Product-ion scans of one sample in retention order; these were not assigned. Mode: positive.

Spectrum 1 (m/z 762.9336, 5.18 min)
mz,intensity
111.043,27
120.078,29
133.085,100
141.036,21
155.071,21
156.083,23
175.096,36
177.111,46
199.125,21
201.119,24
213.156,22
215.136,21
243.123,23
244.129,24
261.130,29
283.172,32
305.158,43
326.963,20
327.195,21
349.179,26
359.116,30
393.209,40
404.992,21
419.224,24
424.761,22
437.232,51
438.242,32
481.256,33
482.258,41
484.246,27
503.128,21
507.282,32
525.287,31
613.333,23
633.311,23
642.150,23

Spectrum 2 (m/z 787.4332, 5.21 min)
mz,intensity
89.058,6
120.079,7
133.085,12
144.077,5
155.065,7
156.069,7
177.111,10
210.117,5
224.127,6
226.169,5
227.177,6
279.142,7
305.157,11
340.173,6
349.185,10
373.184,6
375.195,6
391.193,5
393.200,7
393.301,5
415.152,5
430.217,5
463.257,5
481.263,13
483.094,5
507.272,7
510.211,7
525.286,10
551.695,5
569.311,8
698.927,5
765.422,6
784.423,13
784.915,7
785.421,14
787.432,100

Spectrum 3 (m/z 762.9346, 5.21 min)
mz,intensity
133.085,100
134.092,27
137.060,34
147.074,45
150.064,26
155.073,60
164.101,26
177.111,90
178.108,28
219.103,26
219.127,39
221.089,29
221.138,58
262.129,26
266.153,30
283.171,26
309.191,28
321.185,32
327.128,34
327.200,35
331.171,37
343.164,43
349.185,58
357.188,28
393.204,39
437.230,40
481.268,61
494.073,28
506.670,26
520.680,30
525.295,27
526.294,36
529.082,29
613.345,49
640.172,31
657.356,27

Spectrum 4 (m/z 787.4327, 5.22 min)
mz,intensity
133.088,21
135.074,5
136.155,5
155.070,7
172.889,5
174.889,5
178.119,6
188.111,5
235.023,5
239.103,7
250.117,5
314.147,5
331.172,5
349.178,7
375.199,8
393.198,12
419.220,7
435.093,5
437.245,6
463.239,5
467.244,5
480.258,7
481.255,13
482.266,5
483.278,6
489.287,5
516.927,5
525.284,7
569.315,6
569.551,5
613.348,6
740.393,5
784.414,16
784.916,16
785.414,10
787.430,100

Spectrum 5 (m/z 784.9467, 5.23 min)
mz,intensity
71.878,23
110.068,30
117.089,28
129.104,27
133.086,100
137.063,44
155.071,31
167.093,24
177.113,76
182.064,21
183.148,28
199.181,25
210.121,22
217.119,32
227.099,28
232.136,23
287.086,25
314.145,27
331.080,24
349.187,32
376.209,23
393.216,42
397.273,23
419.220,23
437.232,35
454.261,24
455.248,27
481.259,48
507.278,22
525.287,22
570.317,22
609.389,22
613.203,24
752.378,22
762.423,22
783.441,24

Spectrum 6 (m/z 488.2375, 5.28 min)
mz,intensity
120.081,5
126.093,3
130.066,3
136.078,4
137.062,3
155.117,4
159.113,3
180.098,10
182.157,3
192.051,3
205.056,4
207.120,3
208.114,3
223.137,3
231.147,3
238.007,3
243.176,3
266.116,3
268.117,4
273.122,4
283.986,3
285.123,7
295.199,3
317.149,4
327.139,6
331.212,5
333.139,6
345.143,100
346.146,17
346.198,5
347.147,5
361.195,4
363.139,3
390.237,3
410.210,4
474.350,4

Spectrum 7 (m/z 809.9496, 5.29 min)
mz,intensity
129.102,20
133.087,21
155.072,22
157.084,33
159.068,16
173.077,33
177.114,32
203.075,16
221.146,16
246.022,18
252.120,16
296.266,17
300.168,17
370.123,16
401.213,20
410.177,16
419.222,19
445.236,20
445.748,16
463.257,20
481.267,15
492.211,16
493.235,18
530.263,16
544.538,15
595.328,15
614.336,18
628.264,18
657.351,19
659.321,17
700.357,16
739.680,16
806.937,21
807.443,21
807.856,16
809.944,100

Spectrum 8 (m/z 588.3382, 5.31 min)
mz,intensity
120.081,31
121.087,10
129.105,12
136.075,9
159.093,15
164.068,9
171.115,10
173.128,85
199.104,19
201.121,10
215.137,21
216.112,11
217.139,13
219.157,22
221.138,10
227.102,17
229.099,10
229.153,12
230.110,10
233.162,22
241.128,10
243.121,14
245.128,15
247.140,10
265.186,10
285.160,12
300.170,11
302.180,9
324.153,11
343.164,100
344.172,24
395.229,10
423.221,9
466.226,14
470.778,12
579.838,11

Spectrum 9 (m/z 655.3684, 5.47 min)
mz,intensity
120.083,10
129.102,6
133.088,5
136.080,4
173.129,5
201.119,5
202.978,4
247.138,4
283.126,5
286.125,4
301.153,7
302.164,5
314.211,5
329.146,4
343.162,4
373.173,11
373.223,4
375.201,4
417.212,5
439.218,4
466.234,13
467.169,4
467.239,11
468.244,8
492.246,6
498.258,100
499.263,31
500.265,5
524.293,4
526.236,4
530.296,4
569.337,6
591.318,18
592.321,7
618.340,5
633.283,4

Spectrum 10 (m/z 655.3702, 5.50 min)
mz,intensity
120.084,8
120.105,7
132.084,7
155.075,6
159.088,7
185.107,7
201.124,8
229.152,8
233.186,7
245.176,6
251.111,6
301.151,12
316.132,7
359.160,7
373.179,8
374.211,6
403.176,6
409.136,6
412.205,9
466.228,11
467.239,29
467.730,6
468.239,8
488.290,7
498.258,100
499.262,25
500.259,11
503.195,7
520.346,7
528.169,6
591.315,13
592.322,9
597.369,7
617.334,7
618.335,12
640.998,11

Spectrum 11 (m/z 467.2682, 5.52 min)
mz,intensity
115.025,6
122.071,100
123.078,25
124.090,7
137.080,8
139.099,14
160.092,7
161.057,6
161.129,5
165.127,8
167.094,19
170.893,6
171.113,6
172.124,10
174.920,5
184.069,6
187.151,8
210.042,6
238.042,7
240.192,5
255.112,9
283.172,16
287.196,6
300.191,9
301.185,22
311.225,5
328.105,6
330.214,8
340.201,6
358.198,6
385.188,6
401.135,7
449.253,5
464.233,6
465.234,8
467.267,87

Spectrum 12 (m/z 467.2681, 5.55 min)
mz,intensity
119.088,19
120.048,15
122.072,90
123.057,14
123.076,30
127.112,18
139.099,24
143.109,14
167.090,34
180.100,17
187.106,18
194.120,16
197.147,18
210.114,15
215.193,14
216.141,15
232.059,16
238.099,15
243.010,14
256.040,17
262.099,25
269.188,19
271.200,14
282.185,18
283.171,16
297.125,20
299.088,16
299.144,15
301.184,25
303.190,20
309.095,14
321.120,14
350.196,17
448.154,14
464.299,19
467.272,100

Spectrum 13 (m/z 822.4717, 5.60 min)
mz,intensity
120.081,28
173.128,14
177.054,15
185.091,14
210.116,17
215.138,100
216.141,16
221.140,11
228.178,14
233.164,63
234.172,18
235.104,19
261.160,68
262.161,12
263.134,19
302.169,28
303.168,17
330.177,14
348.194,23
364.166,18
374.244,39
375.248,22
377.179,11
408.229,18
416.253,13
449.241,25
461.270,19
467.262,16
480.215,14
493.320,13
510.134,15
531.326,12
535.337,18
539.138,12
608.347,37
822.471,24

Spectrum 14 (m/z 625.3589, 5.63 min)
mz,intensity
120.084,5
187.098,5
229.155,5
263.146,4
287.137,4
289.157,5
289.943,6
301.153,13
303.169,6
315.148,4
328.171,4
329.157,5
331.952,4
343.165,7
344.172,19
351.963,4
391.983,4
415.973,9
439.183,5
466.246,4
467.232,5
468.246,51
469.252,15
470.261,10
474.781,5
475.990,7
477.988,6
478.988,5
540.004,14
541.009,5
559.008,7
568.289,4
593.335,42
594.331,22
622.029,100
623.032,27

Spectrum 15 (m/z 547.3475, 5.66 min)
mz,intensity
67.908,17
120.081,30
133.108,19
136.077,24
166.024,17
168.101,20
177.055,23
209.100,19
226.189,18
228.119,17
247.124,21
252.101,20
254.113,18
263.174,51
264.180,31
271.152,18
284.228,19
291.176,38
292.701,20
298.170,24
328.658,18
335.162,18
353.148,19
375.222,25
388.126,18
388.264,24
396.189,25
413.234,22
422.265,39
423.184,19
423.251,28
423.294,23
451.884,19
544.296,19
545.294,21
547.346,100

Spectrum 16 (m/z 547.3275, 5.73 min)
mz,intensity
126.093,7
128.082,7
143.007,7
147.065,9
159.093,10
166.084,16
210.117,6
229.123,11
263.170,10
271.143,8
272.151,42
273.157,16
283.146,8
295.155,7
297.158,39
298.167,100
299.173,33
300.162,9
351.678,7
356.180,7
403.043,7
405.170,7
410.240,8
411.193,8
421.240,7
422.244,83
423.246,14
424.258,6
434.250,7
505.226,7
511.231,7
527.301,7
530.348,8
544.260,8
545.304,10
547.331,64

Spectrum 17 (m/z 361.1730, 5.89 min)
mz,intensity
117.068,24
166.026,15
172.123,21
189.017,17
199.085,17
210.087,21
212.094,20
225.096,18
227.124,24
234.078,29
237.098,23
238.109,29
239.120,15
240.088,31
241.092,17
251.088,15
253.094,19
255.112,100
255.155,15
256.113,18
257.122,19
266.106,17
268.122,31
269.131,27
283.103,25
297.118,74
299.143,19
301.117,26
303.063,18
314.127,24
315.126,33
316.138,40
329.156,17
330.144,22
343.187,18
361.168,17

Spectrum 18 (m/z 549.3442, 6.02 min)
mz,intensity
299.175,47
300.183,100
301.186,18
302.192,4
424.260,16
425.268,19
426.272,9
549.343,32

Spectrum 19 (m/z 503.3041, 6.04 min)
mz,intensity
122.072,11
123.076,10
124.090,12
126.092,9
136.074,15
137.061,9
138.087,9
143.079,12
149.081,11
154.046,9
154.067,10
163.118,9
177.049,10
211.113,9
212.118,9
213.098,10
240.112,9
243.088,13
261.141,12
265.111,9
279.097,9
281.155,13
283.123,13
285.126,9
295.090,11
312.133,9
313.142,10
336.182,9
344.169,10
345.146,100
346.148,30
416.251,10
447.168,10
468.240,9
470.243,9
485.291,11

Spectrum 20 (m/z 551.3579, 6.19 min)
mz,intensity
110.071,4
134.099,4
136.114,4
150.091,3
160.084,3
162.101,3
166.087,4
167.095,3
180.098,4
203.102,4
232.207,3
241.172,4
256.208,3
259.178,3
265.010,3
271.143,3
290.762,3
299.174,34
300.181,50
301.190,84
302.191,16
303.174,3
344.159,3
352.245,3
424.256,8
424.802,3
425.264,10
426.274,100
426.338,3
427.279,20
428.276,10
429.273,3
446.125,3
549.340,20
549.448,3
551.358,62

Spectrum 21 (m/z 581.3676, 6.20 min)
mz,intensity
121.841,20
137.059,26
168.105,17
180.100,23
196.071,17
215.143,17
243.968,17
271.150,26
277.124,25
286.147,17
297.119,23
299.178,32
300.181,22
303.171,19
320.144,17
339.074,21
344.171,22
346.183,25
352.185,22
360.207,42
390.182,33
422.228,30
423.042,17
423.246,32
424.255,100
425.261,41
455.285,17
462.200,78
463.206,61
464.226,30
468.542,19
538.225,17
549.341,49
550.357,40
579.247,18
581.369,22

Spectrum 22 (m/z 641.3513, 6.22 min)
mz,intensity
147.042,9
148.075,10
149.084,11
150.092,22
155.099,7
166.087,15
168.101,35
186.090,10
210.113,31
233.164,8
273.123,8
273.160,26
274.156,12
275.141,9
275.174,40
276.180,10
291.168,100
292.172,20
293.186,41
294.198,8
299.141,8
300.178,8
303.167,10
323.192,9
333.186,9
335.190,16
350.147,10
359.161,11
410.200,8
422.251,9
484.253,8
485.236,11
498.364,8
516.231,9
573.234,7
635.313,8

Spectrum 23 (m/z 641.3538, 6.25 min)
mz,intensity
107.048,16
108.082,13
133.087,18
138.091,14
150.093,37
166.086,24
168.100,35
177.053,20
180.099,17
209.106,14
210.112,28
211.105,12
233.164,19
273.160,30
274.149,16
275.175,25
276.175,16
281.103,14
291.170,100
292.169,19
293.184,41
301.138,14
303.173,16
305.170,13
317.149,15
329.124,14
335.195,26
355.260,23
359.147,14
410.656,12
423.824,14
482.219,13
485.246,16
498.243,14
516.270,15
541.315,13

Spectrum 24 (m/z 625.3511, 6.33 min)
mz,intensity
91.063,4
126.093,7
129.102,4
145.032,6
180.100,4
181.054,5
194.087,5
235.106,4
283.089,5
319.151,5
321.168,4
329.955,4
331.949,4
333.026,4
344.175,7
375.246,4
393.975,7
413.985,8
434.108,5
455.991,8
457.988,4
468.249,5
469.254,4
475.996,5
477.988,6
478.994,5
484.244,4
540.003,11
541.010,6
558.019,4
559.010,6
589.226,4
593.328,5
622.028,100
622.170,4
623.029,35

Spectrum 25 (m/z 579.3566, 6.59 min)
mz,intensity
115.020,10
117.025,8
122.072,55
123.078,33
124.087,27
139.099,9
144.047,10
149.082,100
149.189,8
150.083,9
154.041,19
167.093,57
168.099,9
221.139,10
222.142,7
234.122,8
237.086,9
253.113,15
257.164,13
263.094,11
265.110,8
267.134,10
279.229,11
280.233,14
281.107,14
283.123,30
284.126,10
285.118,8
290.156,10
307.127,12
386.117,9
403.151,9
561.342,30
562.347,13
577.317,7
579.358,22

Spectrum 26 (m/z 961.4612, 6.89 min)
mz,intensity
98.075,13
126.092,15
145.026,16
146.030,14
149.058,15
155.069,17
177.055,100
191.094,13
259.099,27
285.122,14
411.155,57
468.246,13
492.250,14
510.263,12
536.236,34
543.210,19
595.345,15
617.329,20
624.307,23
625.308,15
661.324,16
662.336,14
668.296,20
682.321,13
686.306,32
687.321,17
693.283,24
785.406,25
786.425,14
818.364,47
819.357,33
820.353,13
820.399,18
943.422,13
943.463,16
961.459,52

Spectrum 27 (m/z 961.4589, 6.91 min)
mz,intensity
129.098,14
145.032,18
177.055,100
178.056,13
201.123,14
287.087,21
385.176,15
411.154,61
412.157,15
492.248,29
510.265,22
511.270,18
526.180,19
536.239,49
537.245,23
543.209,27
545.221,13
559.193,13
560.278,30
561.292,14
592.356,13
609.364,22
624.308,18
643.322,19
668.294,29
669.288,22
685.375,13
686.311,19
694.300,13
785.421,24
818.370,45
818.499,13
819.370,32
820.376,22
943.471,20
961.465,65

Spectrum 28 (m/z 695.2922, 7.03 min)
mz,intensity
122.078,25
159.089,12
165.063,14
174.086,13
179.062,14
202.082,100
202.136,12
203.088,22
214.168,16
230.071,12
244.099,12
261.190,14
281.250,14
283.126,13
317.123,13
327.168,33
342.168,12
357.075,13
361.143,12
398.226,12
402.832,13
403.112,16
453.166,17
457.097,14
458.952,12
459.718,12
461.771,12
465.683,12
468.734,12
521.118,13
538.074,13
543.232,13
545.538,14
563.280,13
569.378,13
693.458,15

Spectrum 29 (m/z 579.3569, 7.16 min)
mz,intensity
79.979,11
122.073,19
153.136,13
155.011,11
167.102,11
193.055,12
218.084,11
223.090,12
253.112,61
254.115,14
283.119,22
287.205,11
297.121,100
298.107,23
299.131,23
300.140,14
309.131,11
313.131,12
314.177,13
317.174,12
337.130,13
341.242,12
349.122,11
390.182,11
395.082,12
402.178,11
407.321,12
420.222,16
421.144,12
430.657,11
441.123,11
453.276,12
465.219,11
514.324,11
516.269,11
579.364,21

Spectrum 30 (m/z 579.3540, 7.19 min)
mz,intensity
122.071,32
123.079,13
139.103,13
144.047,19
153.077,16
172.077,14
180.119,14
206.102,13
251.093,12
253.111,74
269.134,12
273.146,12
280.051,12
281.109,14
287.137,13
287.172,17
293.270,14
295.203,12
297.122,100
298.111,29
299.116,35
302.167,14
327.111,13
327.147,14
337.166,14
340.119,13
365.044,14
389.072,13
406.203,13
416.201,13
420.231,12
453.276,12
455.110,13
461.664,14
514.329,15
540.715,13

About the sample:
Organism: Homo sapiens
Acquired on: maXis
Study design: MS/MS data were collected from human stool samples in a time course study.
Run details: material: stool; method: maXis instrument, MS/MS
Project: Human Stool Study from Human Stool
Tags: Human, Time Course, Stool
